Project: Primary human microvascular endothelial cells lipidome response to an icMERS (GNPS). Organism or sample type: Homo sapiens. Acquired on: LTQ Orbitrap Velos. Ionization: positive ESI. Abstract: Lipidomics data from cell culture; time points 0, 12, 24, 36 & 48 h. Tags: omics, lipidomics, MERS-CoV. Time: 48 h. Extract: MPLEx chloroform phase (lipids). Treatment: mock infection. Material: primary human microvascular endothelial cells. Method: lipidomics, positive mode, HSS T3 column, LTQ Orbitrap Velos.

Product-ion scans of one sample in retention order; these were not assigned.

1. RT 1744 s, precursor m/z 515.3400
385.2759 | 31
441.2294 | 197
459.2846 | 999
496.5602 | 63
497.4463 | 310
498.3703 | 44

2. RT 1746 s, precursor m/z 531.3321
377.4626 | 117
419.3987 | 152
441.4242 | 47
443.4181 | 46
446.4605 | 231
457.5172 | 72
471.3973 | 86
473.5367 | 268
475.2090 | 999
499.5187 | 59
512.4814 | 52
513.4501 | 997
514.4261 | 162
522.3790 | 61

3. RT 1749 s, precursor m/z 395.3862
95.0834 | 335
109.0879 | 711
111.1392 | 345
123.1211 | 578
125.1405 | 380
137.1453 | 394
151.1187 | 830
165.1816 | 602
179.2019 | 316
191.1909 | 312
193.1986 | 601
233.2380 | 336
359.3945 | 613
377.3476 | 999

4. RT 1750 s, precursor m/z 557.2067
183.1284 | 154
340.0005 | 125
499.4299 | 32
501.1129 | 50
538.6017 | 72
539.5874 | 317
540.2103 | 999

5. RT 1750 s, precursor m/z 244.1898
95.0850 | 95
97.0643 | 44
97.1006 | 252
107.0851 | 98
111.0800 | 63
111.1164 | 55
121.1006 | 159
123.1164 | 47
125.0958 | 47
163.1476 | 999
181.1581 | 941
198.1846 | 141
227.1636 | 330
244.1906 | 85

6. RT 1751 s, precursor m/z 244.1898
181.1669 | 101
198.1608 | 128
216.1556 | 98
226.2631 | 59
227.1652 | 999

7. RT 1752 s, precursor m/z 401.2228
149.1304 | 34
233.1498 | 36
289.2802 | 39
311.3530 | 111
312.3870 | 43
345.1524 | 999
346.2513 | 94
355.2678 | 43
365.2787 | 47
383.3687 | 270
384.4656 | 71

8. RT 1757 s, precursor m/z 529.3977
398.3983 | 62
417.4579 | 78
455.4013 | 171
469.5655 | 62
471.4360 | 164
473.2689 | 394
484.5916 | 79
487.9492 | 78
493.4661 | 65
494.4175 | 114
497.2964 | 82
511.4171 | 999
512.3920 | 326
520.6335 | 251

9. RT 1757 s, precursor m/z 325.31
95.0850 | 686
97.1007 | 584
109.1007 | 999
111.1165 | 753
121.1008 | 365
123.1165 | 751
125.1322 | 353
135.0802 | 311
137.1322 | 392
149.1321 | 439
151.1480 | 348
163.1476 | 410
289.2892 | 378
307.2987 | 743

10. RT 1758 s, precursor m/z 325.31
123.1351 | 66
157.1056 | 56
171.1652 | 50
185.2266 | 62
191.2112 | 51
199.2383 | 79
213.1552 | 124
227.2623 | 123
241.1921 | 156
255.2080 | 124
269.2265 | 115
289.2786 | 216
307.2949 | 999
325.3096 | 232

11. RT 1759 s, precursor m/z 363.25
138.9999 | 81
149.0229 | 19
251.0470 | 12
251.1249 | 377
251.1971 | 52
307.1090 | 25
345.3140 | 14
363.2502 | 999

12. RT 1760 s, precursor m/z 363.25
123.1622 | 35
138.9770 | 57
149.1219 | 40
247.0957 | 81
251.1822 | 999
289.2717 | 40
305.2928 | 55
306.3701 | 37
307.1776 | 193
327.3078 | 35
345.2968 | 397

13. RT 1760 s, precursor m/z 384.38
300.3246 | 7
354.3719 | 13
355.3756 | 165
356.3789 | 84
366.3721 | 71
384.3826 | 999

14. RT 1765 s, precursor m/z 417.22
305.1388 | 56
319.0965 | 71
361.1659 | 999
363.1630 | 119
375.1210 | 96
399.3248 | 188
400.2565 | 49

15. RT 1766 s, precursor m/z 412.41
352.3833 | 31
355.0004 | 35
356.3333 | 124
357.2994 | 58
367.3970 | 81
377.4286 | 40
394.3902 | 260
395.3520 | 999

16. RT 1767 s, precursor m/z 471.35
205.1520 | 39
233.1274 | 74
251.1804 | 265
345.2054 | 999
415.2398 | 49
453.3661 | 134

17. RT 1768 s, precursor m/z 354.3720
309.3600 | 141
318.2819 | 36
319.3469 | 76
326.3844 | 192
336.3731 | 999
337.3156 | 104

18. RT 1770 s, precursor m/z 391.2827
113.0786 | 322
123.1427 | 96
149.0193 | 805
167.0631 | 181
233.1984 | 133
251.2335 | 122
261.2445 | 223
265.2729 | 107
279.1321 | 999
307.2716 | 108
333.3633 | 149
335.3629 | 139
355.4023 | 111
373.3724 | 909

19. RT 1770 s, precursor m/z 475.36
109.1007 | 45
123.1165 | 39
149.0592 | 33
151.1470 | 33
195.1374 | 500
196.1409 | 335
325.3091 | 308
326.3126 | 148
362.1585 | 182
363.1620 | 268
417.3672 | 34
418.2208 | 273
419.2238 | 999
475.3538 | 114

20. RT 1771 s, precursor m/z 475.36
418.2727 | 92
419.2604 | 392
457.3548 | 150
458.3435 | 999

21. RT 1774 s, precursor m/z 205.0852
135.1198 | 227
149.0808 | 999
187.0226 | 163

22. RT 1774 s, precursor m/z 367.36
109.0887 | 93
123.0765 | 130
125.1224 | 57
151.1327 | 119
191.2050 | 54
193.1531 | 58
207.1834 | 56
269.2752 | 51
283.2813 | 74
297.2831 | 60
311.3004 | 78
331.3310 | 236
340.3590 | 56
349.3180 | 999

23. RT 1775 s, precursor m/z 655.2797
95.0846 | 96
103.1206 | 59
123.0422 | 75
165.0075 | 68
181.0262 | 69
185.0070 | 57
299.9952 | 69
311.2937 | 761
312.2971 | 999
313.1195 | 121
369.1842 | 128
538.4983 | 61
543.1904 | 160
633.7311 | 78

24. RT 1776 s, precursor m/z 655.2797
312.3677 | 30
597.5956 | 34
599.3456 | 70
637.6705 | 206
638.3599 | 999

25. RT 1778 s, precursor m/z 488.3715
135.0802 | 164
149.0957 | 169
149.1320 | 96
163.1476 | 111
177.0906 | 115
191.1425 | 167
195.1372 | 100
205.1583 | 561
209.1532 | 165
215.1426 | 113
233.1532 | 999
251.1637 | 905
345.2055 | 104
453.3349 | 97

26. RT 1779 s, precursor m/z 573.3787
109.1005 | 539
123.1170 | 360
203.1238 | 309
204.1021 | 999
205.1051 | 380
220.1332 | 468
221.1362 | 362
264.8412 | 299
461.3480 | 720

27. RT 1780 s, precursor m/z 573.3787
202.1367 | 179
203.0915 | 117
461.2933 | 264
485.3753 | 83
510.4161 | 84
513.5148 | 119
515.2209 | 327
517.4693 | 222
527.5192 | 113
537.4630 | 99
554.4471 | 229
555.4650 | 999
556.4255 | 331
564.4314 | 83

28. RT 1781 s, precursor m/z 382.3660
340.3880 | 54
354.4242 | 999
364.4076 | 192
365.3712 | 59

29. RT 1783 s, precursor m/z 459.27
149.0594 | 39
197.0358 | 68
291.0772 | 416
346.1632 | 81
347.1396 | 999
402.2257 | 150
403.1980 | 875
403.2384 | 385

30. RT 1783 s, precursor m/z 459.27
403.2235 | 999
403.9777 | 39
441.3716 | 94

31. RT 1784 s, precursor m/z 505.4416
109.1009 | 9
123.1165 | 10
239.1980 | 9
281.1952 | 121
351.3222 | 48
393.3203 | 278
433.4006 | 9
505.4447 | 999

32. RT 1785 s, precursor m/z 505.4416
281.1979 | 271
351.3255 | 42
393.3244 | 999
487.4517 | 108
488.3460 | 59
497.0139 | 106

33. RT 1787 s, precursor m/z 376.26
151.1931 | 103
209.2243 | 64
236.2365 | 167
250.1779 | 455
292.2921 | 112
293.2953 | 235
294.3129 | 64
302.1883 | 86
313.3295 | 105
320.2610 | 151
321.2495 | 999
341.2304 | 73
358.2676 | 545
359.2657 | 506

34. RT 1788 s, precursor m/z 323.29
109.1162 | 70
111.1012 | 67
123.1544 | 83
137.1258 | 68
151.1339 | 92
179.2275 | 105
207.2621 | 76
211.2242 | 72
225.1726 | 95
239.2065 | 150
253.2411 | 100
267.1752 | 106
287.2906 | 133
305.3052 | 999

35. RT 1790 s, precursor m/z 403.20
149.0595 | 36
193.0851 | 35
197.0358 | 31
291.0771 | 143
329.2417 | 38
335.2699 | 22
346.1637 | 40
347.1395 | 683
385.3082 | 28
403.2013 | 999

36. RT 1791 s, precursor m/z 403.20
149.1381 | 35
263.3000 | 33
291.2093 | 42
329.1744 | 85
335.3762 | 38
347.1523 | 999
348.2383 | 56
384.4055 | 101
385.3664 | 388

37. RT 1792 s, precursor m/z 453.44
191.1331 | 63
205.1533 | 72
233.1472 | 291
318.3844 | 58
327.0648 | 160
369.1526 | 63
393.3881 | 126
397.1972 | 198
406.3852 | 80
407.3540 | 91
417.3318 | 121
435.3488 | 999
436.3210 | 319
444.4119 | 138

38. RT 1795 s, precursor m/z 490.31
109.1006 | 48
206.1611 | 63
233.1529 | 56
234.1566 | 118
235.1596 | 54
252.1672 | 94
253.1695 | 39
309.2783 | 340
321.1245 | 125
322.1272 | 148
377.1866 | 411
378.1900 | 999
416.1956 | 37
434.2527 | 242

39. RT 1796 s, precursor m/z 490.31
309.2859 | 69
378.1783 | 52
430.4131 | 30
433.1540 | 143
434.2476 | 737
472.3177 | 238
473.3484 | 999

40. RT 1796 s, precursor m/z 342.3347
95.0850 | 56
96.0886 | 25
97.1009 | 43
109.1011 | 28
123.1167 | 28
282.3149 | 234
286.2814 | 75
296.3307 | 25
298.3097 | 86
300.3254 | 166
312.3264 | 53
314.3406 | 102
324.3256 | 508
342.3322 | 999

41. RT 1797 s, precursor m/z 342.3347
97.1216 | 39
268.3049 | 65
282.3257 | 89
286.3372 | 73
298.2888 | 86
324.3222 | 999
325.2359 | 100

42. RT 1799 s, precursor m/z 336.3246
138.1462 | 33
152.1804 | 44
192.1767 | 78
206.1948 | 82
210.2151 | 64
212.2383 | 62
234.2251 | 54
240.1985 | 57
248.1286 | 35
301.3204 | 380
318.3324 | 319
319.3506 | 999

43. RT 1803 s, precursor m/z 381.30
97.1063 | 56
109.0823 | 73
123.1070 | 177
137.0798 | 70
165.1617 | 73
205.1896 | 61
219.2520 | 56
265.2010 | 60
279.2572 | 70
321.3246 | 59
325.2551 | 187
335.1912 | 147
345.3196 | 238
363.3179 | 999

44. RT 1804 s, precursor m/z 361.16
123.1164 | 29
191.1063 | 36
192.1097 | 24
251.0462 | 46
263.0459 | 241
305.0928 | 672
307.1088 | 62
319.1085 | 61
361.1555 | 999

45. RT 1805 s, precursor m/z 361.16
137.1484 | 41
151.1885 | 70
193.1996 | 63
235.2350 | 72
249.2091 | 40
263.1805 | 119
277.3190 | 79
305.1138 | 999
306.2731 | 65
307.1811 | 110
319.0925 | 115
325.3942 | 37
343.4136 | 226
344.3529 | 38

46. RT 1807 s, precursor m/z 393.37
95.0850 | 128
97.1006 | 80
109.1008 | 343
111.1164 | 79
123.1165 | 232
137.1322 | 137
151.1478 | 190
165.1632 | 73
191.1789 | 57
335.3300 | 122
351.3611 | 109
375.3663 | 114
376.2585 | 99
393.3665 | 999

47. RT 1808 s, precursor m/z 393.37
95.0512 | 49
123.0894 | 94
151.1457 | 209
191.1588 | 72
207.2299 | 35
233.2092 | 85
269.3228 | 38
281.3101 | 90
309.3166 | 33
335.3280 | 171
337.2905 | 68
357.3779 | 96
375.3326 | 999
376.2605 | 626

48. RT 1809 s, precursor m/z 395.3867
95.0850 | 444
97.1006 | 555
109.1008 | 999
111.1164 | 651
123.1165 | 704
125.1320 | 274
127.1114 | 170
137.1322 | 483
149.1321 | 230
151.1477 | 663
165.1634 | 233
191.1791 | 234
193.1945 | 139
395.3861 | 112

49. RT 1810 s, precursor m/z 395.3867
95.1166 | 386
109.1258 | 903
111.1224 | 407
123.1137 | 751
125.1184 | 408
137.1405 | 528
151.1368 | 999
165.1513 | 722
179.1962 | 400
191.2131 | 396
193.1856 | 750
233.2079 | 404
359.4111 | 776
377.3624 | 915

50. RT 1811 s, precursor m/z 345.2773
149.0593 | 19
173.0956 | 50
177.0906 | 14
201.1269 | 369
219.1376 | 35
243.1737 | 25
289.0976 | 26
345.2778 | 999

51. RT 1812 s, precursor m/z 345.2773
149.1579 | 41
173.0944 | 59
201.1131 | 999
205.1933 | 44
217.2379 | 31
219.1353 | 109
233.1806 | 60
243.1543 | 97
251.1568 | 82
289.1702 | 84
327.2331 | 127

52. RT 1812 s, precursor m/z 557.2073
183.1696 | 95
340.0726 | 83
501.4174 | 49
538.5821 | 80
540.0544 | 999

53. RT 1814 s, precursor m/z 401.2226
233.2092 | 40
275.1753 | 34
289.2171 | 50
311.3666 | 59
327.3157 | 31
345.2018 | 999
346.1810 | 106
355.3004 | 32
356.3629 | 32
365.3319 | 165
382.4349 | 51
383.3333 | 402
384.4220 | 123

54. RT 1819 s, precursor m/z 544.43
390.4574 | 76
432.2641 | 121
457.2228 | 115
481.4146 | 103
486.4392 | 123
487.3369 | 232
488.2869 | 792
489.2727 | 58
498.4352 | 65
499.4273 | 75
509.4081 | 132
526.3456 | 615
527.3413 | 365
544.4341 | 999

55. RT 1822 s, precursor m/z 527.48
340.2822 | 35
341.2645 | 61
464.5059 | 43
467.3204 | 68
469.6555 | 57
471.3970 | 99
482.3882 | 38
491.4434 | 44
493.5587 | 36
509.4901 | 291
510.3972 | 162
519.1315 | 999

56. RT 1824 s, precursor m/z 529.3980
211.0516 | 96
267.1139 | 190
361.1555 | 80
417.2179 | 999
473.2804 | 973

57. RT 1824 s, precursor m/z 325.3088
95.0851 | 823
97.1005 | 871
109.1008 | 803
111.1164 | 999
123.1165 | 915
125.1319 | 279
135.0799 | 472
135.1168 | 304
137.1321 | 513
139.1117 | 281
149.1325 | 420
165.1632 | 310
289.2878 | 311
307.2977 | 737

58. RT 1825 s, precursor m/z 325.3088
125.1049 | 49
171.1822 | 60
181.1494 | 40
185.1520 | 64
199.1627 | 118
213.2570 | 143
227.2131 | 119
241.2982 | 151
255.2357 | 123
269.2406 | 155
280.2361 | 41
289.3289 | 166
293.3613 | 40
307.2722 | 999

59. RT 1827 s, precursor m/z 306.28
110.0760 | 103
123.1229 | 90
165.1620 | 79
166.2126 | 129
179.1894 | 142
180.1922 | 280
243.1322 | 80
250.1318 | 282
251.1572 | 494
261.2081 | 78
263.2619 | 128
271.2991 | 102
288.2874 | 999
289.2334 | 407

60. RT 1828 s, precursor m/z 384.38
109.1345 | 35
209.2255 | 53
217.1462 | 49
300.2980 | 231
324.3812 | 139
328.2533 | 50
329.1771 | 35
338.3977 | 75
342.4060 | 39
348.4079 | 35
352.4024 | 33
356.3249 | 133
366.3546 | 999
367.2956 | 248

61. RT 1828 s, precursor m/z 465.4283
95.0850 | 201
97.1007 | 182
109.1008 | 563
111.0800 | 115
111.1164 | 211
123.1165 | 373
137.1321 | 230
140.1430 | 166
151.1477 | 379
163.1477 | 145
177.1634 | 110
191.1793 | 127
429.4073 | 173
447.4190 | 999

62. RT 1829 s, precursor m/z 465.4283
151.1573 | 39
429.4096 | 136
447.4012 | 999
448.3566 | 43

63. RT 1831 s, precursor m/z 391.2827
71.1053 | 152
85.0904 | 139
113.0587 | 379
141.0874 | 138
149.0115 | 999
167.0231 | 161
233.1172 | 278
261.1882 | 242
279.1327 | 919
289.2008 | 184
307.2485 | 99
333.3745 | 78
335.3257 | 76
373.3640 | 422

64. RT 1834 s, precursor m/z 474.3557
325.3003 | 31
419.2257 | 112
458.3322 | 999

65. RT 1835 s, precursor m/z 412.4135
287.3471 | 42
301.2076 | 88
343.2370 | 52
352.3987 | 103
355.3758 | 59
356.2234 | 272
357.3185 | 98
366.3630 | 41
367.4349 | 62
371.4062 | 44
377.4277 | 44
385.4171 | 42
394.3883 | 621
395.3276 | 999

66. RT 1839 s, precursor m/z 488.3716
135.0801 | 163
149.0956 | 176
163.1476 | 130
165.1634 | 93
177.0907 | 112
187.1475 | 112
191.1425 | 167
195.1374 | 125
205.1582 | 540
209.1530 | 227
215.1425 | 140
233.1530 | 999
251.1636 | 948
345.2048 | 168

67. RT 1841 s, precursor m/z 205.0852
121.0304 | 76
135.1472 | 211
149.0427 | 999
187.1351 | 129

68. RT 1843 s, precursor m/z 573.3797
202.0782 | 109
203.0849 | 81
286.3485 | 218
287.3291 | 230
288.3577 | 47
461.5053 | 129
485.4891 | 51
515.4642 | 85
517.1733 | 107
554.4881 | 99
555.4326 | 999
556.0515 | 61
556.6601 | 99
564.5999 | 84

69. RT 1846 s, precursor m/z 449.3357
123.1611 | 40
151.1524 | 48
165.1483 | 54
183.1071 | 32
307.2501 | 39
347.4268 | 34
373.3877 | 36
375.4348 | 32
389.3966 | 135
393.2654 | 117
403.3633 | 55
413.4180 | 117
431.3646 | 999
432.2729 | 109

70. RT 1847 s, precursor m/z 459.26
347.1397 | 241
402.2260 | 159
403.1986 | 999
403.2390 | 337
459.2593 | 358

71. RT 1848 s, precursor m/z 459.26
402.2664 | 100
403.2286 | 999
441.3819 | 93

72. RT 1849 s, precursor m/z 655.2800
595.4195 | 36
636.8673 | 48
637.7549 | 175
638.4009 | 999

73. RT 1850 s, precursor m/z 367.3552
95.0850 | 713
97.1007 | 537
107.0853 | 251
109.1009 | 961
111.1165 | 396
121.1010 | 276
123.1165 | 999
135.1166 | 210
137.1324 | 503
149.1323 | 216
151.1476 | 329
163.1481 | 179
177.1639 | 179
322.3096 | 684

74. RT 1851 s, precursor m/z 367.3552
111.1524 | 39
123.1111 | 71
125.1646 | 39
137.1758 | 39
151.1710 | 67
165.1484 | 79
205.1810 | 39
307.3102 | 34
311.3117 | 79
331.3297 | 164
339.2598 | 77
340.3357 | 52
349.3110 | 999
350.2877 | 45

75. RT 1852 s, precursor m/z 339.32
81.0589 | 46
95.0689 | 75
123.1263 | 57
135.1137 | 45
149.1172 | 46
151.1922 | 56
211.2596 | 43
247.2832 | 46
265.2180 | 80
283.1945 | 146
303.2630 | 348
321.3269 | 861
322.3375 | 68
339.3156 | 999

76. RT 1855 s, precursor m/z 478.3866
335.2469 | 44
363.3838 | 56
364.3321 | 51
391.1395 | 75
415.3820 | 69
420.3631 | 49
421.3677 | 63
422.3286 | 38
423.3028 | 103
432.4247 | 46
433.3661 | 85
442.5175 | 58
460.2867 | 999
461.3637 | 837

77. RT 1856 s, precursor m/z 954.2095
340.0462 | 97
552.1360 | 30
579.5537 | 57
580.1836 | 999
598.1415 | 378
936.9539 | 102

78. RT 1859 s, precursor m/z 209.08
149.0470 | 933
167.0053 | 528
189.8708 | 32
191.1055 | 999

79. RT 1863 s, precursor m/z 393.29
109.0817 | 118
113.1027 | 230
114.1130 | 134
123.1128 | 116
149.0105 | 435
150.0276 | 459
151.0618 | 446
167.0009 | 106
280.1800 | 446
281.1524 | 782
335.3081 | 362
357.3832 | 114
375.3567 | 999
376.2487 | 950

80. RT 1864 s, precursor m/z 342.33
170.2081 | 34
324.3757 | 999
325.3447 | 63

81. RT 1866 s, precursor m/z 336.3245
95.0850 | 123
97.1007 | 159
109.1008 | 126
111.1165 | 114
121.1009 | 73
123.1166 | 89
135.1166 | 83
137.1322 | 67
147.1166 | 58
149.1322 | 66
301.2883 | 275
318.3147 | 60
319.2987 | 434
336.3253 | 999

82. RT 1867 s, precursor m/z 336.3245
156.1555 | 30
184.1574 | 34
212.2053 | 66
224.2680 | 40
226.2639 | 50
240.2961 | 48
252.2516 | 39
254.2926 | 39
266.3174 | 40
280.2778 | 34
301.2912 | 400
318.3613 | 165
319.2922 | 999

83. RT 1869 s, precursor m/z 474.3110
325.3401 | 87
362.1841 | 74
418.2580 | 999
456.5447 | 74
457.3349 | 416

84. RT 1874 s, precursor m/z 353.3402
95.0850 | 387
97.1007 | 343
109.1008 | 679
111.1164 | 313
121.1009 | 186
123.1166 | 465
135.1166 | 168
137.1324 | 245
149.1322 | 264
151.1477 | 276
163.1477 | 123
191.1791 | 114
297.1821 | 134
353.3371 | 999

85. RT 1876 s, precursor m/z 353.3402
137.0705 | 55
149.1959 | 67
163.2144 | 49
167.1885 | 66
191.1996 | 130
193.2420 | 47
241.1704 | 46
251.2617 | 53
297.2705 | 111
309.3808 | 61
317.3386 | 349
326.2516 | 42
335.3361 | 999
336.3694 | 178

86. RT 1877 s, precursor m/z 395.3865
95.0850 | 430
97.1007 | 577
109.1009 | 999
111.1165 | 666
123.1166 | 733
125.1321 | 257
127.1115 | 201
137.1323 | 533
149.1322 | 234
151.1478 | 706
165.1635 | 242
191.1792 | 257
193.1946 | 119
395.3813 | 122

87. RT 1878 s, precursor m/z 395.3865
95.1209 | 342
109.1059 | 717
111.1124 | 379
123.1190 | 587
125.1376 | 355
137.1461 | 468
151.1263 | 999
165.1546 | 572
191.1670 | 335
193.1885 | 609
235.2512 | 345
339.2334 | 486
359.3594 | 654
377.3543 | 982

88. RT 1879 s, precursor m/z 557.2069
183.1574 | 81
340.0621 | 99
501.3259 | 59
538.4526 | 69
540.0048 | 999

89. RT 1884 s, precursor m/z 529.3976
211.0514 | 119
267.1136 | 192
361.1549 | 82
417.2176 | 996
473.2800 | 999

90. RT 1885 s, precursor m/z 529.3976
417.1630 | 59
473.2707 | 999
511.4054 | 85
512.5062 | 53

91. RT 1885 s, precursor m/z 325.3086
95.0850 | 657
97.1006 | 899
109.1008 | 805
111.1162 | 999
121.1011 | 329
123.1165 | 715
125.1323 | 296
135.0803 | 566
135.1166 | 288
137.1322 | 437
149.1320 | 258
163.1475 | 292
289.2885 | 330
307.2985 | 725
